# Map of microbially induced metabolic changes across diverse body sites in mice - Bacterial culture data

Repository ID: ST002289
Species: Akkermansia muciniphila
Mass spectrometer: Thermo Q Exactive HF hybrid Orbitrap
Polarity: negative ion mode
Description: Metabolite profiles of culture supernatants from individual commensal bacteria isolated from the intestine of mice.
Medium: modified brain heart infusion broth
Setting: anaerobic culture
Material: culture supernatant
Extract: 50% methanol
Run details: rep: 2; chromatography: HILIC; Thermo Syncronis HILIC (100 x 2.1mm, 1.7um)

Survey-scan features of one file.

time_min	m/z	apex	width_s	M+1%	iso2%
0.73	105.989	1.6e6	4	-	-
0.73	231.930	4.4e5	8	4	3
0.73	130.944	1.6e5	4	-	-
0.73	59.996	1.4e5	3	-	-
0.73	98.949	1.3e5	3	-	-
0.73	187.941	1.0e5	8	2	-
0.74	116.928	2.0e6	7	-	-
0.74	96.960	2.7e5	3	-	-
0.74	117.928	2.2e5	7	5	-
0.74	124.954	1.8e5	3	-	-
0.74	114.934	1.1e5	7	-	-
0.74	157.900	1.0e5	5	14	-
0.75	85.999	5.5e5	4	-	-
0.75	185.924	2.1e5	4	-	-
0.75	139.931	1.7e5	4	-	-
0.79	216.853	1.8e5	7	-	-
0.80	135.970	2.8e5	4	-	-
0.80	316.737	1.5e5	10	-	-
0.80	247.808	1.4e5	4	-	-
0.80	155.873	1.2e5	5	-	-
0.80	244.003	9.9e4	3	-	-
0.84	99.925	5.8e5	11	-	-
0.85	145.050	1.5e5	4	4	-
0.87	312.835	2.2e5	12	-	-
0.92	89.024	2.2e6	4	3	-
0.92	229.032	1.8e5	3	7	-
0.92	161.045	1.7e5	4	5	32
0.92	260.969	1.5e5	3	4	-
0.93	200.092	4.2e5	4	8	-
0.93	103.040	2.8e5	4	3	-
0.93	183.933	1.1e5	5	-	-
0.93	156.102	1.0e5	3	-	-
0.94	112.985	3.5e5	10	2	-
0.94	190.927	1.1e5	11	3	-
0.95	197.807	3.8e5	10	2	47
0.95	195.810	3.1e5	10	2	-
0.98	165.040	1.9e5	5	4	-
0.98	234.819	1.7e5	13	-	-
0.98	101.024	1.4e5	5	3	-
1.03	188.949	1.3e5	7	3	3
1.04	171.946	1.4e5	8	3	3
1.08	135.970	1.2e5	13	2	4
1.09	111.019	2.6e6	11	4	1
1.14	186.113	2.8e6	9	10	1
1.16	105.960	1.4e5	5	-	-
1.30	172.097	2.3e5	9	8	-
1.37	186.076	1.0e5	8	9	-
1.41	147.066	1.7e5	13	7	-
1.47	158.045	1.0e5	8	5	-
1.50	343.138	3.9e5	14	17	1
1.52	112.985	1.7e5	30	-	-
1.53	116.920	5.2e5	17	7	1
1.58	102.931	2.2e5	25	3	-
1.59	144.923	3.4e6	20	1	3
1.59	145.923	3.9e5	21	9	-
1.59	142.928	1.7e5	17	-	-
1.59	240.084	1.3e5	9	9	-
1.59	183.933	1.1e5	33	-	-
1.63	172.097	1.1e7	9	8	1
1.63	345.201	5.1e5	7	16	1
1.63	130.087	4.6e5	9	5	-
1.63	257.113	1.4e5	9	10	-
1.64	169.991	6.3e5	5	6	3
1.64	126.001	4.7e5	5	5	3
1.64	84.009	3.4e5	9	2	-
1.66	204.069	6.8e5	7	8	4
1.66	272.022	1.9e5	11	11	-
1.67	220.097	3.9e5	10	11	1
1.67	158.081	1.6e5	7	6	-
1.68	100.933	8.4e6	29	-	-
1.68	101.933	9.3e5	30	5	-
1.68	98.939	4.4e5	25	-	-
1.68	128.017	3.2e5	5	5	4
1.68	116.995	1.1e5	3	-	-
1.68	172.007	1.1e5	5	7	-
1.69	116.995	1.5e5	3	7	-
1.70	117.043	1.4e5	2	9	-
1.71	116.995	2.1e5	2	5	-
1.72	117.042	2.7e5	2	5	-
1.73	105.989	2.0e5	13	-	-
1.73	99.925	1.5e5	4	-	-
1.74	116.996	3.0e5	2	-	-
1.74	117.042	2.8e5	2	5	-
1.76	116.995	3.8e5	3	5	-
1.79	117.042	3.8e5	5	-	-
1.79	116.995	3.2e5	5	6	-
1.79	273.000	1.4e5	17	9	-
1.80	216.943	4.9e6	14	4	3
1.80	257.027	7.2e5	17	8	1
1.80	217.944	5.7e5	14	-	-
1.80	214.949	2.5e5	14	-	-
1.81	73.029	3.4e6	9	-	-
1.81	119.023	5.3e5	15	-	-
1.81	116.995	4.1e5	4	-	-
1.85	117.019	6.3e7	15	0	-
1.85	118.022	2.8e6	15	-	-
1.85	99.008	1.4e6	15	-	-
1.87	74.033	9.8e4	13	-	-
1.88	117.042	3.7e5	4	4	-
1.89	135.970	6.5e5	16	-	-
1.89	126.904	4.7e5	33	-	-
1.89	116.995	3.5e5	7	5	-
1.89	117.043	2.3e5	3	7	-
1.90	116.995	3.3e5	2	5	-
1.93	116.995	2.6e5	4	-	-
1.93	117.042	2.3e5	4	-	-
1.96	235.917	1.0e5	13	4	-
1.98	116.995	1.2e5	2	-	-
2.01	105.960	1.0e5	81	-	-
2.02	178.050	1.4e5	8	9	-
2.18	99.925	1.8e5	63	-	-
2.18	84.009	1.6e5	11	-	-
2.31	119.034	1.9e6	17	0	1
2.34	225.087	1.9e6	16	11	-
2.34	241.118	7.2e5	21	12	1
2.55	206.081	2.0e6	14	12	1
2.65	130.050	2.6e5	14	5	-
2.69	190.053	1.9e6	14	7	4
2.89	122.024	2.7e5	16	6	-
2.93	228.032	1.5e5	14	8	-
2.93	259.074	1.0e5	22	-	-
3.20	227.103	8.4e5	12	11	1
3.22	328.077	2.6e5	15	12	2
3.22	83.025	1.8e5	5	2	-
3.23	183.933	6.7e5	10	3	2
3.23	84.009	6.5e5	7	3	-
3.23	202.071	1.7e5	4	6	-
3.23	131.071	1.6e5	10	5	-
3.23	117.055	1.4e5	15	5	-
3.24	139.944	1.2e5	23	-	-
3.25	243.061	7.2e5	16	9	1
3.25	289.066	4.6e5	16	10	1
3.25	258.097	1.7e5	7	11	-
3.27	115.920	4.1e6	30	0	3
3.27	116.920	4.6e5	30	6	-
3.27	98.939	2.8e5	30	-	-
3.27	113.926	2.0e5	31	-	-
3.27	312.835	1.2e5	13	23	5
3.28	200.858	2.8e5	13	-	-
3.28	234.819	1.5e5	10	-	-
3.28	142.928	1.4e5	29	-	-
3.30	68.014	1.2e5	44	-	-
3.35	114.019	3.9e5	8	3	-
3.38	225.087	8.5e5	12	10	1
3.38	211.071	7.9e5	10	10	1
3.39	218.102	1.2e5	25	10	-
3.39	275.102	1.2e5	11	14	-
3.40	118.004	1.2e5	5	3	-
3.44	213.087	4.6e5	9	8	-
3.46	105.960	4.3e5	8	1	4
3.46	90.009	3.0e5	6	3	-
3.50	126.904	4.3e5	16	-	-
3.51	244.081	5.2e5	6	10	1
3.51	200.092	1.4e5	6	8	-
3.55	105.989	4.3e5	10	-	-
3.59	261.087	2.4e5	8	12	-
3.60	245.059	1.8e5	7	8	4
3.64	85.999	1.1e5	7	-	-
3.68	130.087	3.8e5	7	6	-
3.68	173.092	2.3e5	7	7	-
3.68	187.006	1.4e5	6	5	3
3.69	199.071	2.3e6	7	9	1
3.69	315.118	5.2e5	7	14	1
3.71	151.025	2.4e6	12	6	-
3.85	137.035	6.0e5	10	6	-
3.85	93.045	1.1e5	10	-	-
3.87	116.071	1.3e5	6	5	-
3.90	220.813	2.2e5	21	-	-
3.91	135.970	2.5e5	18	-	-
3.91	149.045	1.8e5	13	4	-
3.91	239.076	1.7e5	10	8	-
3.92	241.822	4.0e5	12	2	63
3.92	210.087	2.1e5	9	7	-
3.93	57.975	2.1e6	6	1	6
3.93	157.900	1.4e6	18	1	4
3.93	264.828	7.5e5	5	3	34
3.93	287.835	7.4e5	3	-	-
3.93	199.880	3.7e5	5	2	8
3.93	158.900	1.5e5	18	-	-
3.93	289.830	1.2e5	3	-	-
3.94	178.880	8.5e5	12	2	43
3.96	188.055	4.1e5	7	6	-
3.96	192.033	3.1e5	7	6	4
3.97	218.816	2.4e5	21	-	-
3.98	172.061	1.3e5	7	6	-
4.03	197.807	6.6e5	11	2	46
4.03	195.810	5.3e5	11	2	-
4.03	99.925	4.4e5	14	-	-
4.03	75.008	1.5e5	59	-	-
4.04	183.933	2.0e5	10	-	-
4.04	249.087	1.1e5	8	10	-
4.06	216.050	4.0e5	8	8	-
4.06	164.071	1.9e5	5	8	-
4.06	207.076	1.9e5	5	7	-
4.07	247.808	1.3e5	17	-	-
4.08	157.011	1.2e5	54	-	-
4.11	119.975	2.7e5	6	-	-
4.12	241.082	2.4e5	6	9	-
4.12	354.202	1.3e5	12	17	-
4.14	115.003	3.8e5	7	4	-
